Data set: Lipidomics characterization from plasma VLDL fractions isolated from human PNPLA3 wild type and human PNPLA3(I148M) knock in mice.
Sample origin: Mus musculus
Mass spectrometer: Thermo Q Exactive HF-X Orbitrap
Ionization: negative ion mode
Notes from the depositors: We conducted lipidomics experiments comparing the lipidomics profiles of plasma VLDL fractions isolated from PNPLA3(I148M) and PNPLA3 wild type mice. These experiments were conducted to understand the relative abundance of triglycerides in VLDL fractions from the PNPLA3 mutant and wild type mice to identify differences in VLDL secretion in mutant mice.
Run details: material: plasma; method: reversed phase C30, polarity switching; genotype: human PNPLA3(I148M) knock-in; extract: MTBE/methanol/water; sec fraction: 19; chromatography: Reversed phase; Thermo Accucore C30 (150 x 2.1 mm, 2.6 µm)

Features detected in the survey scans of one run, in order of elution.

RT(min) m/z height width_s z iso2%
15.97 744.544 9.3e4 4 - -
15.97 278.111 8.5e4 32 - -
15.97 288.937 7.9e4 6 - -
15.97 358.087 7.6e4 14 - -
15.97 458.894 6.0e4 15 - -
15.97 230.097 5.5e4 7 - -
15.98 540.858 1.0e5 58 - -
15.98 280.090 9.6e4 27 - -
16.00 552.942 8.3e4 15 - -
16.00 218.078 8.1e4 12 - -
16.00 219.098 6.1e4 23 - -
16.01 514.894 1.3e5 64 - -
16.01 536.864 8.2e4 24 - -
16.01 640.810 7.9e4 26 - -
16.01 372.127 6.8e4 5 - -
16.03 249.023 1.5e5 176 - -
16.03 538.926 1.2e5 57 - -
16.03 582.909 8.7e4 25 - -
16.03 484.955 8.4e4 8 - -
16.03 414.985 6.0e4 6 - -
16.07 259.936 8.2e4 10 - -
16.07 306.919 5.9e4 14 - -
16.09 652.829 8.9e4 59 - -
16.09 371.901 7.9e4 17 - -
16.09 337.906 7.5e4 39 - -
16.09 590.898 6.8e4 13 - -
16.10 329.158 7.2e4 14 - -
16.10 758.943 5.8e4 9 - -
16.10 393.943 5.5e4 12 - -
16.12 287.069 1.0e5 15 - -
16.12 219.098 7.2e4 11 - -
16.12 731.623 6.2e4 20 - -
16.13 224.883 1.4e5 23 - -
16.13 248.829 1.2e5 43 - -
16.13 237.076 9.0e4 22 - -
16.16 455.151 8.3e4 36 - -
16.16 482.958 7.8e4 20 - -
16.16 239.903 7.3e4 11 - -
16.16 536.864 5.5e4 7 - -
16.17 483.443 1.2e5 52 - -
